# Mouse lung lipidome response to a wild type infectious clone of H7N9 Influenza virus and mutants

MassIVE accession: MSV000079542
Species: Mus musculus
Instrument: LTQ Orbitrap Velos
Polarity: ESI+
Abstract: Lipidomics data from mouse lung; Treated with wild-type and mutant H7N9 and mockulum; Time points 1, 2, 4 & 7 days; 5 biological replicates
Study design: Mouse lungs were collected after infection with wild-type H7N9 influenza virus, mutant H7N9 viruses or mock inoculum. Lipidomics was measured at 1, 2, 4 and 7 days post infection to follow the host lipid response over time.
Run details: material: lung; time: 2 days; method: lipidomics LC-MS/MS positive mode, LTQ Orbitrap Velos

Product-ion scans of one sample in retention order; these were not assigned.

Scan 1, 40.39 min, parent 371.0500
data = [(129.0825,9),(147.0419,10),(195.0453,23),(241.1710,11),(259.1484,31),(268.3211,3),(295.0475,10),(311.0500,10),(314.2870,8),(315.2356,4),(325.2561,3),(329.0399,100),(353.0352,24),(355.1075,74)]

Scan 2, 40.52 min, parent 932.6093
data = [(283.0426,25),(626.8073,26),(627.6426,66),(650.6708,20),(671.7080,38),(672.6004,100),(676.6422,19),(750.4401,14),(788.3036,14),(807.6206,15),(870.7531,37),(896.4712,21),(914.6769,86),(915.8094,18)]

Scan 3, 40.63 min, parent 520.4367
data = [(416.1289,13),(419.2271,9),(429.0987,13),(430.1348,29),(439.2887,11),(446.2917,10),(457.2875,16),(460.3743,9),(475.3462,100),(502.3769,92),(503.4568,76),(504.1319,50),(505.2042,14),(512.3102,8)]

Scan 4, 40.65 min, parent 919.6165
data = [(303.0502,51),(303.8520,25),(535.3624,22),(593.2441,24),(633.2048,27),(634.3214,20),(683.6481,24),(773.7069,20),(787.9403,25),(832.7284,36),(845.5581,58),(859.8469,27),(861.4017,20),(901.5881,100)]

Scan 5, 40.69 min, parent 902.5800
data = [(286.9622,100),(455.4098,10),(456.2457,7),(469.4177,7),(470.4727,9),(603.6180,11),(639.6753,5),(647.3626,7),(717.5679,7),(815.5580,6),(817.4985,7),(844.4281,14),(884.6760,13),(885.7897,9)]

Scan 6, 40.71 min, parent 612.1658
data = [(207.0304,2),(221.0845,4),(223.0634,58),(225.0427,18),(266.9985,2),(281.0513,79),(285.0095,11),(287.0075,2),(297.0816,10),(299.0618,92),(355.0697,100),(357.0667,11),(402.9836,2),(447.3372,3)]

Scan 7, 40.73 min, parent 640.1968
data = [(280.9845,90),(281.9124,4),(297.0399,98),(298.8862,34),(355.0588,45),(371.1118,16),(373.1353,19),(533.5579,3),(577.5635,5),(583.3314,4),(592.9589,3),(593.6304,3),(595.0146,100),(622.3617,13)]

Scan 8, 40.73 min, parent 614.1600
data = [(193.1487,6),(223.0632,55),(224.0624,9),(225.0579,26),(248.9841,7),(281.0510,61),(282.0520,24),(283.0479,38),(299.0612,64),(300.0623,34),(301.0584,73),(355.0706,56),(356.0713,31),(357.0674,100)]

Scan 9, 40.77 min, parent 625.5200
data = [(91.0543,69),(93.0699,40),(95.0856,100),(105.0699,44),(107.0856,26),(109.1013,54),(117.0699,43),(119.0855,46),(121.1011,24),(123.1168,21),(131.0854,56),(133.1011,33),(145.1010,28),(625.5131,83)]

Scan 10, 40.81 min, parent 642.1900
data = [(195.0556,28),(281.0710,32),(281.9814,37),(283.0582,44),(297.0723,51),(299.1293,60),(355.1362,65),(371.1110,49),(373.1422,28),(579.3023,38),(593.0693,92),(597.0764,100),(607.1830,33),(624.4792,30)]

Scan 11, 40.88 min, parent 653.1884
data = [(369.2923,28),(391.2101,22),(447.2337,100),(480.8062,17),(523.4286,20),(559.5009,23),(590.6475,45),(597.3472,43),(607.5424,27),(608.5900,24),(634.8480,21),(635.4531,82),(636.5442,30),(637.2379,38)]

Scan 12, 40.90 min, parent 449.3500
data = [(85.0885,40),(86.1093,20),(99.0776,20),(141.1085,97),(142.0902,94),(143.1373,21),(288.9502,25),(290.1526,82),(291.1455,86),(307.1509,23),(308.1592,99),(309.1690,100),(313.2746,44),(431.3908,45)]

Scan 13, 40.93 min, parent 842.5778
data = [(313.2980,2),(549.5531,4),(623.5248,14),(624.5282,34),(625.5416,100),(655.5980,3),(656.6304,6),(657.5901,48),(688.5232,3),(761.5253,3),(779.5599,3),(797.6359,4),(823.7085,2),(824.6858,5)]

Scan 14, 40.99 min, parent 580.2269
data = [(221.0650,13),(355.1500,7),(371.1100,100),(445.1330,46),(482.2956,8),(503.6077,7),(517.3806,8),(520.2402,12),(522.2994,7),(535.4525,40),(561.4827,8),(562.5417,43),(563.3802,12),(564.1719,30)]

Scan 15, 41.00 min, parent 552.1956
data = [(220.2206,3),(221.0982,12),(237.2408,7),(238.1880,11),(239.1609,10),(240.2532,6),(355.0244,3),(371.0814,100),(371.8545,4),(445.1424,47),(489.5149,4),(507.4890,14),(534.5669,13),(535.4514,8)]

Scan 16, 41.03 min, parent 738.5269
data = [(375.2953,31),(406.3188,21),(476.4424,22),(553.5005,53),(566.6340,30),(597.5415,90),(629.7472,28),(639.5955,34),(640.5953,34),(644.6179,30),(675.6365,52),(680.5790,22),(693.5786,48),(720.6067,100)]

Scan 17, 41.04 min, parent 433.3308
data = [(85.1148,22),(127.0622,39),(141.0901,53),(148.9664,46),(275.0970,100),(289.1113,93),(293.1253,16),(307.1843,16),(320.9290,12),(322.9194,9),(415.3247,4)]

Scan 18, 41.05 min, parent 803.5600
data = [(184.0730,100),(185.0770,13),(215.7992,5),(219.1741,94),(220.1775,81),(221.1815,15),(269.2481,5),(345.6741,6),(414.1714,5),(588.4083,6),(596.5107,5),(758.7214,6),(763.9941,6)]

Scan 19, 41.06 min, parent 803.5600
data = [(203.0233,8),(204.0578,4),(219.0903,100),(220.0827,84),(221.0602,22),(561.3145,4),(562.2485,4),(617.6163,3),(618.4834,4),(673.8877,3),(729.6650,8),(730.4327,15),(785.4230,16),(786.4456,81)]

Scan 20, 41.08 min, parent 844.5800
data = [(184.0225,5),(339.3102,6),(363.2972,6),(486.3004,4),(624.5547,4),(627.6372,5),(649.6232,37),(659.5834,100),(672.6041,12),(746.6200,4),(781.5045,4),(785.5591,4),(788.5321,12),(826.6924,10)]

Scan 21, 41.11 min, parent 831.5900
data = [(126.1069,2),(149.1519,2),(184.0734,14),(219.1742,100),(220.1774,64),(221.1807,15),(297.3265,2),(376.0915,2),(407.3567,2),(500.2325,2),(563.7548,2),(757.3887,2)]

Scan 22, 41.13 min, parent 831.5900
data = [(203.1037,7),(204.1042,6),(219.1028,100),(220.0985,72),(221.1368,18),(646.6749,10),(690.6754,3),(729.9771,3),(730.6685,3),(771.5310,5),(786.6282,5),(812.6390,6),(813.7094,8),(831.5952,6)]

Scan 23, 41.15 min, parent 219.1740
data = [(135.1086,26),(145.0952,44),(149.1266,20),(157.0772,10),(159.1443,14),(159.8619,7),(163.1280,54),(176.1802,7),(177.1824,33),(178.0673,28),(190.9810,11),(201.2042,88),(203.1482,100),(204.0174,11)]

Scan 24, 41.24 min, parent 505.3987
data = [(281.1339,78),(282.0937,100),(283.1180,62),(287.3397,22),(313.3617,23),(341.0193,22),(354.2625,31),(375.6552,38),(431.2760,56),(447.7163,28),(459.2952,19),(460.3743,89),(487.3942,93),(489.9749,20)]

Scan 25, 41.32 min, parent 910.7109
data = [(605.7487,23),(628.7561,16),(648.5916,65),(649.5565,42),(650.6106,100),(653.6749,16),(666.7062,16),(725.5072,23),(765.4705,50),(823.5856,18),(847.6610,19),(874.6680,28),(892.5836,41),(893.6139,19)]

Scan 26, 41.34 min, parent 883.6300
data = [(282.9831,47),(578.7283,5),(601.5920,17),(621.5868,13),(622.5468,17),(623.5282,100),(624.4737,6),(665.4446,10),(698.6530,8),(796.6760,8),(797.5908,6),(823.5209,8),(842.5742,13),(865.4510,11)]

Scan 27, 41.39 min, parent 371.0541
data = [(128.9631,8),(147.0249,7),(195.0019,22),(241.1193,9),(259.1404,28),(268.8474,4),(294.9330,11),(311.0052,9),(325.2511,3),(326.2200,3),(328.9779,100),(329.6838,5),(353.0135,24),(355.0768,57)]

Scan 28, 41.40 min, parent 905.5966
data = [(95.0856,7),(198.9736,14),(283.0188,82),(286.9901,100),(287.9915,8),(313.2742,23),(314.2772,12),(599.4971,9),(600.5040,24),(623.5016,17),(645.4860,12),(765.4642,41),(796.6060,5),(861.6613,4)]

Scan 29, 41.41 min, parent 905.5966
data = [(283.0686,6),(287.0129,9),(429.1405,4),(599.5597,23),(600.5400,100),(623.6014,4),(645.5505,26),(646.5480,3),(663.5099,3),(765.5341,16),(841.5144,3),(860.6600,3),(887.3790,6),(888.3439,3)]

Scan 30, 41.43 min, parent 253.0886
data = [(100.1159,4),(123.0863,6),(169.0174,12),(177.1650,4),(193.0152,16),(194.9596,100),(197.1571,9),(207.1741,11),(209.1601,4),(210.9695,98),(211.8354,4),(217.2146,12),(235.1314,92),(236.0775,5)]

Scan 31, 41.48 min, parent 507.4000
data = [(155.1485,10),(225.0312,9),(253.0854,10),(419.1507,8),(426.2735,7),(430.3420,7),(447.2949,21),(448.3353,26),(461.3242,8),(462.3040,80),(471.4873,10),(489.3745,100),(490.2859,13),(490.9966,9)]

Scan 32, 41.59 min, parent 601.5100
data = [(203.1891,5),(263.2769,7),(265.2716,7),(269.2521,5),(270.2600,8),(271.2258,5),(313.2809,53),(314.2845,100),(315.2679,62),(319.2852,7),(321.2728,4),(527.5444,5),(583.4680,7),(584.5090,4)]

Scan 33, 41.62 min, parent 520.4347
data = [(139.0832,12),(285.2523,13),(385.1882,13),(397.2940,11),(439.3504,18),(447.3609,34),(457.2319,15),(458.7650,15),(460.3858,14),(475.3876,100),(502.4615,75),(503.4613,63),(504.2379,15),(511.3796,18)]

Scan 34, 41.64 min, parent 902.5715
data = [(287.0196,100),(455.4084,68),(456.3752,22),(469.4688,59),(470.4077,35),(603.6621,72),(642.7101,44),(800.6492,52),(815.7037,61),(817.6493,77),(842.5398,57),(871.0137,22),(884.5503,76),(885.6797,28)]

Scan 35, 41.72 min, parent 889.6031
data = [(223.2040,26),(408.2758,36),(471.4335,27),(584.6941,40),(704.6779,100),(770.6194,30),(792.6204,30),(802.6676,22),(829.5696,37),(831.6764,27),(840.3231,20),(844.7334,53),(871.7764,100),(872.6428,46)]

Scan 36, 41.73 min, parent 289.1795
data = [(106.1073,42),(124.1444,8),(125.0929,7),(163.1400,9),(177.1546,13),(228.2073,12),(229.2710,19),(231.1840,8),(244.2511,14),(247.2429,8),(248.1276,9),(261.2137,11),(271.2290,100),(272.2223,16)]

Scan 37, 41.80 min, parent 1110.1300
data = [(447.0417,38),(502.3439,27),(799.6785,39),(937.4741,29),(938.1198,29),(988.7466,46),(999.9001,100),(1024.1976,39),(1025.5339,51),(1051.6674,29),(1056.4148,45),(1064.8027,31),(1091.9960,63),(1093.6918,32)]

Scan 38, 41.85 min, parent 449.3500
data = [(85.1108,39),(86.0803,14),(99.0373,26),(100.0676,14),(141.0634,92),(142.0696,81),(143.0771,17),(289.1700,39),(290.1100,96),(291.1006,100),(307.2962,10),(308.1337,49),(309.1263,50),(431.3054,8)]

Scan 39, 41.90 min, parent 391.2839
data = [(113.0588,30),(148.9510,95),(166.9246,19),(260.9572,19),(279.0889,100),(373.2510,8)]

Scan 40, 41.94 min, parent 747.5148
data = [(99.0560,3),(100.8570,3),(184.0730,100),(185.0757,12),(275.3419,3),(281.0197,3),(301.0776,5),(425.2504,3),(446.5326,3),(447.3324,3),(463.2143,4),(510.2791,3),(591.5040,3),(692.3713,4)]

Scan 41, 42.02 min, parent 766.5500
data = [(131.0863,2),(184.0730,44),(198.9729,2),(237.2215,3),(311.2578,5),(313.2720,4),(324.3157,2),(341.3026,5),(549.4866,100),(625.5186,9),(640.6460,2),(753.6097,2)]

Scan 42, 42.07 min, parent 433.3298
data = [(85.1189,25),(99.1310,12),(127.0619,49),(141.0343,56),(148.9176,32),(275.0503,100),(289.0369,97),(293.1839,20),(307.1246,20),(318.8222,4),(320.8795,28),(321.9129,4),(322.8547,21),(415.3232,12)]

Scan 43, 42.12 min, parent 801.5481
data = [(184.0784,9),(203.1028,6),(219.1560,100),(521.3218,5),(560.3050,3),(616.5267,3),(629.6040,4),(647.5280,4),(660.5011,2),(727.7235,3),(728.6156,7),(783.0836,8),(783.8849,18),(784.5522,38)]

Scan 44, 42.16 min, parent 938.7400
data = [(346.0157,13),(613.4686,16),(655.7219,14),(684.4921,15),(701.4626,20),(702.5481,39),(753.9510,35),(792.6162,90),(793.5273,60),(839.6926,13),(851.5359,33),(878.7153,25),(879.8655,19),(920.6930,100)]

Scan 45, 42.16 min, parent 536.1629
data = [(147.0652,5),(149.0447,61),(167.0552,12),(221.0840,13),(223.0631,11),(225.0427,5),(239.0943,6),(281.0509,82),(299.0615,100),(326.9654,8),(341.0177,10),(344.9759,29),(359.0280,16),(415.0365,36)]

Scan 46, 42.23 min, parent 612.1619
data = [(149.0449,18),(221.0841,22),(223.0635,51),(225.0426,18),(239.0942,10),(281.0512,48),(283.0482,8),(285.0096,32),(287.0066,16),(299.0619,64),(355.0697,100),(356.0696,21),(357.0677,53),(402.9822,10)]

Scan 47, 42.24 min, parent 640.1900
data = [(95.0862,2),(223.0634,33),(225.0420,5),(281.0509,36),(285.0083,3),(297.0829,16),(299.0617,46),(355.0695,100),(367.7501,2),(381.0397,2),(455.3264,3),(484.2999,2)]

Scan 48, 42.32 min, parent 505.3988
data = [(281.0392,34),(282.2146,35),(283.0907,33),(294.3362,26),(301.0143,27),(373.2216,19),(400.7910,25),(416.8083,28),(460.4612,100),(486.4860,31),(487.5582,33),(488.3105,46),(489.1237,34),(497.1637,37)]

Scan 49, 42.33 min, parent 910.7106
data = [(356.1000,23),(649.5599,20),(650.5981,55),(725.5132,52),(789.5049,21),(791.6711,100),(823.4456,22),(826.5587,29),(847.5511,24),(850.3993,52),(851.4066,31),(874.8107,25),(892.4747,67),(893.3983,23)]

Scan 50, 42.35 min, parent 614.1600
data = [(281.0183,9),(282.1111,5),(283.0566,9),(297.1271,10),(298.1849,6),(299.0576,13),(301.0412,4),(355.0973,4),(356.0862,3),(357.0607,6),(371.1868,4),(373.0757,9),(595.8018,4),(597.0466,100)]

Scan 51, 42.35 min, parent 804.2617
data = [(149.0447,6),(184.0730,100),(185.0763,5),(223.0622,5),(228.9404,6),(281.0521,6),(284.9669,13),(285.0096,7),(299.0613,8),(341.0154,8),(355.0697,30),(359.0276,12),(619.5145,5),(621.4810,5)]

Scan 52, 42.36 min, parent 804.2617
data = [(281.0404,46),(297.0425,15),(341.0663,13),(355.0759,36),(371.0624,54),(429.1140,53),(445.1607,45),(503.0925,100),(519.1743,20),(523.1887,10),(619.6305,14),(741.1608,66),(785.6515,11),(786.5809,10)]

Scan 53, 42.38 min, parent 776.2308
data = [(124.9988,6),(149.0444,10),(184.0730,100),(185.0767,9),(223.0631,12),(281.0513,15),(285.0073,12),(299.0626,11),(341.0146,8),(355.0699,42),(359.0270,21),(447.3406,18),(550.2393,6),(675.3485,6)]

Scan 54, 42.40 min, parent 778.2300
data = [(281.0397,8),(355.1460,8),(357.0834,7),(371.0843,9),(373.1010,11),(429.0515,8),(431.0675,13),(445.0452,7),(447.1640,13),(503.0951,11),(504.0965,12),(505.0862,31),(521.0732,9),(743.0714,100)]

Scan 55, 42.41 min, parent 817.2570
data = [(184.0497,4),(599.5543,17),(600.5715,100),(601.5765,44),(632.8041,4),(633.6589,23),(645.6083,6),(646.5479,2),(759.5837,2),(799.6467,3),(800.5365,5)]

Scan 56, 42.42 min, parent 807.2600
data = [(184.0294,32),(355.0639,27),(372.0987,35),(373.0447,23),(374.1256,28),(430.0818,24),(431.1407,36),(432.1485,26),(446.2209,31),(447.1364,28),(504.1278,27),(505.1127,48),(506.1892,55),(744.1660,100)]

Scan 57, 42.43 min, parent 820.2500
data = [(184.0591,4),(194.9355,15),(575.5923,4),(602.5544,8),(625.5503,42),(626.5084,11),(634.6371,4),(635.6294,9),(647.5216,100),(648.5248,41),(665.5637,4),(761.5924,6),(801.5944,6),(802.5629,13)]

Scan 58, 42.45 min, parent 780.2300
data = [(184.0175,5),(281.0286,6),(283.1530,5),(359.1280,5),(373.1161,10),(431.0992,10),(432.1889,6),(433.0919,7),(447.2249,10),(505.1828,13),(506.1648,9),(507.1796,15),(523.2037,5),(745.0981,100)]

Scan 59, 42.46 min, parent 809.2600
data = [(184.0379,39),(283.0573,21),(374.1529,26),(432.1170,31),(433.0282,21),(448.2516,21),(505.1430,20),(506.1615,42),(507.0855,34),(508.1812,29),(623.5520,58),(624.6084,100),(637.3295,20),(746.1031,79)]

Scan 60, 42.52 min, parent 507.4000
data = [(155.1596,17),(156.0873,14),(283.1176,10),(285.1299,9),(349.1992,16),(447.2707,13),(448.4181,19),(449.2925,10),(461.4171,27),(462.3929,100),(471.3183,9),(489.4326,89),(490.3735,9),(491.1117,16)]

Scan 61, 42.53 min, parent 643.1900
data = [(280.9774,26),(281.9793,35),(283.1196,43),(284.1016,25),(298.0890,22),(299.0415,47),(300.0682,26),(356.1367,22),(357.0303,23),(358.0648,29),(372.0498,21),(374.1114,25),(598.1584,100),(625.5058,25)]

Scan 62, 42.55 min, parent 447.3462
data = [(85.1171,17),(99.1268,14),(141.0767,65),(148.9824,3),(289.0905,100),(307.1917,23)]

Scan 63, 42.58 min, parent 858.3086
data = [(208.0358,6),(282.9821,18),(602.3347,7),(651.5743,18),(673.5542,100),(685.2341,6),(741.3186,9),(760.6384,12),(770.6287,13),(771.5422,45),(797.4662,7),(822.5281,9),(840.0697,10),(840.8229,9)]

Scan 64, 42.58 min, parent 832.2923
data = [(149.0449,13),(184.0730,100),(221.0850,17),(225.0423,6),(239.0946,8),(281.0503,16),(285.0086,10),(299.0616,16),(341.0158,7),(355.0690,39),(359.0285,8),(415.0375,6),(647.4990,8),(745.4753,9)]

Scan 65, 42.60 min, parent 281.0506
data = [(225.0431,1),(248.9879,1),(251.0028,1),(265.0199,22),(266.9992,6),(281.0514,100)]

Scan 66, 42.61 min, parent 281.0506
data = [(123.1253,8),(169.1387,9),(207.1329,11),(221.1763,19),(225.2149,13),(235.2313,14),(236.1790,9),(237.2599,8),(245.2086,36),(253.1282,9),(262.2171,11),(263.1836,100),(264.1441,20),(265.0848,10)]

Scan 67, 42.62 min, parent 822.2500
data = [(184.0609,19),(575.5093,100),(576.5374,11),(623.5679,8),(637.5405,15),(648.5678,10),(649.6065,25),(650.5518,12),(761.7440,10),(762.5751,8),(763.7161,8),(766.5232,19),(803.6699,20),(804.5741,75)]

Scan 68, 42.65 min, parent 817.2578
data = [(184.0589,13),(219.1595,64),(519.4257,7),(595.2097,8),(599.5352,100),(600.5970,93),(631.7517,18),(632.6305,23),(663.6719,8),(743.7067,10),(744.5341,23),(771.7910,7),(798.6843,6),(799.3617,9)]

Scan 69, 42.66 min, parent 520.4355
data = [(281.1613,38),(282.1854,36),(321.1975,19),(390.2388,20),(429.8478,27),(439.2942,18),(446.4771,22),(447.4057,41),(457.3836,27),(475.4741,100),(485.3056,31),(502.4053,80),(503.4803,66),(504.1842,55)]

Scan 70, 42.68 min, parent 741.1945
data = [(184.0975,33),(459.2376,31),(600.5560,66),(643.5973,100),(677.5552,24),(681.5472,37),(682.6022,51),(683.4745,34),(685.4126,28),(696.5105,31),(697.5719,25),(722.8582,29),(723.5859,49),(724.5024,38)]

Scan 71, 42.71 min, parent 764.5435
data = [(481.2793,23),(575.6550,47),(578.5981,25),(579.6876,100),(591.9523,35),(592.6949,65),(623.6130,51),(690.6188,30),(719.5591,48),(721.6432,29),(729.5354,26),(737.4067,27),(746.6202,92),(747.6458,42)]

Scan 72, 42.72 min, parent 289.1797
data = [(106.0790,38),(107.1306,10),(137.1418,7),(166.2020,9),(193.2319,8),(209.1205,9),(219.2099,15),(226.1050,7),(229.1167,16),(233.2565,14),(253.2535,9),(271.2735,100),(272.2288,11),(272.9640,19)]

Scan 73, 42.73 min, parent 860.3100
data = [(207.9818,7),(574.1896,7),(604.4507,9),(615.6075,6),(653.6470,23),(674.6588,25),(675.6547,100),(762.6121,9),(773.7026,43),(802.5267,62),(815.8512,9),(824.4623,10),(825.5155,8),(842.8075,28)]

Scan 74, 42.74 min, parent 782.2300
data = [(184.0082,47),(373.0397,14),(507.1852,16),(564.3848,26),(747.0627,100)]

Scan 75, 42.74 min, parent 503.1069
data = [(147.0654,7),(149.0448,100),(167.0552,22),(221.0840,20),(225.0436,2),(239.0945,6),(281.0511,57),(283.0293,3),(299.0616,72),(326.9655,13),(341.0172,7),(344.9762,46),(359.0287,10),(415.0370,10)]

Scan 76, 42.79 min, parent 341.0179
data = [(91.0575,1),(324.9870,37),(341.0181,100)]

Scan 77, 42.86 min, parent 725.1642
data = [(184.1709,28),(364.2503,49),(365.3711,31),(595.3596,31),(627.5843,100),(637.3306,22),(661.8918,20),(665.5840,29),(666.6194,68),(679.5914,33),(680.4891,42),(689.3638,25),(707.4768,77),(708.4851,36)]

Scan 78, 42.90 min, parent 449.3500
data = [(99.0792,20),(100.0898,9),(141.0815,64),(142.0897,58),(143.1410,13),(289.1435,34),(290.1895,100),(291.1782,92),(307.2791,4),(308.2694,13),(309.2179,14),(431.4859,6),(433.0427,8),(449.3543,5)]

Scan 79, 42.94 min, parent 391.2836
data = [(113.0700,34),(148.9478,96),(166.9675,22),(261.0320,24),(279.0851,100),(373.2851,6)]

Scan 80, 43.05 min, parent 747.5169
data = [(113.0136,2),(125.0003,4),(184.0730,100),(185.0763,13),(194.9992,3),(237.2673,3),(253.8492,2),(312.1137,2),(318.8887,2),(387.9443,2),(391.1315,3),(456.6522,3),(463.2215,4),(730.2543,2)]

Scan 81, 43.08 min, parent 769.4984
data = [(194.9312,38),(575.5471,34),(597.5134,100),(598.5317,3),(615.5269,4),(628.6572,2),(751.6155,3)]

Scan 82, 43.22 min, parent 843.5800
data = [(599.5429,100),(600.1884,5),(625.5532,5),(626.5983,28),(658.7295,3),(798.6333,3),(825.6555,2)]

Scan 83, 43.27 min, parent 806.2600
data = [(281.0132,26),(355.0101,24),(357.1125,26),(371.0859,36),(373.0371,30),(429.0527,23),(431.0394,39),(445.1312,22),(447.1784,37),(503.0692,31),(504.1601,20),(505.1031,82),(521.1902,21),(743.1318,100)]

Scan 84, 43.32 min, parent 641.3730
data = [(194.9870,100),(341.3712,6),(456.4336,4),(547.5018,4),(565.5997,6),(577.6333,4),(578.4811,11),(581.3728,6),(583.4837,6),(596.1655,6),(606.6991,6),(622.5554,6),(623.5643,14),(624.5128,9)]

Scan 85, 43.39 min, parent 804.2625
data = [(223.0009,7),(266.9120,7),(280.9860,43),(297.0883,20),(341.0163,15),(355.0411,41),(371.0840,68),(389.0903,12),(429.0472,66),(445.1006,51),(503.1403,100),(519.1119,21),(619.6801,4),(741.0887,80)]

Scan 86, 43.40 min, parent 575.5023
data = [(121.0156,3),(137.0552,4),(148.9894,4),(163.0523,6),(175.0733,3),(239.1458,17),(245.1407,6),(263.1940,26),(301.1937,3),(313.2409,4),(319.2234,32),(501.3882,8),(557.4261,5),(575.4977,100)]

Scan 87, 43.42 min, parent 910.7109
data = [(283.0958,24),(648.6477,30),(650.5746,100),(651.5647,43),(725.5852,39),(743.9456,23),(791.6598,80),(792.5815,32),(823.5216,47),(831.6134,45),(834.7551,24),(851.6973,34),(852.5714,23),(892.6234,80)]

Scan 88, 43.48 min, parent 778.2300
data = [(184.1029,7),(281.0994,10),(371.1107,12),(372.1634,7),(373.1346,8),(429.1876,7),(430.2064,7),(431.1672,11),(445.1961,7),(447.1489,8),(503.1087,7),(504.2415,7),(505.1838,27),(743.1687,100)]

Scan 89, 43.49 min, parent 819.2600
data = [(562.3542,2),(575.5389,100),(576.4546,5),(601.5525,30),(602.5056,46),(603.4716,3),(625.5304,6),(633.6789,5),(634.6348,13),(647.5747,47),(665.6688,4),(774.4343,3),(800.7404,2),(801.6764,3)]

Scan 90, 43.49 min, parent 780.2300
data = [(184.0102,19),(283.0839,9),(357.0697,7),(373.1844,11),(447.2519,11),(505.1321,16),(506.1274,11),(507.1006,19),(563.6378,12),(639.5580,16),(721.6874,11),(735.6858,10),(745.1678,100),(762.4500,15)]

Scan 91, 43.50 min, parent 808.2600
data = [(184.0256,16),(357.1988,6),(373.0887,11),(431.1586,9),(505.1514,8),(506.1919,8),(507.2291,11),(622.8407,8),(623.5547,100),(667.7024,11),(744.4280,5),(745.3436,20),(749.6538,6),(790.6121,16)]
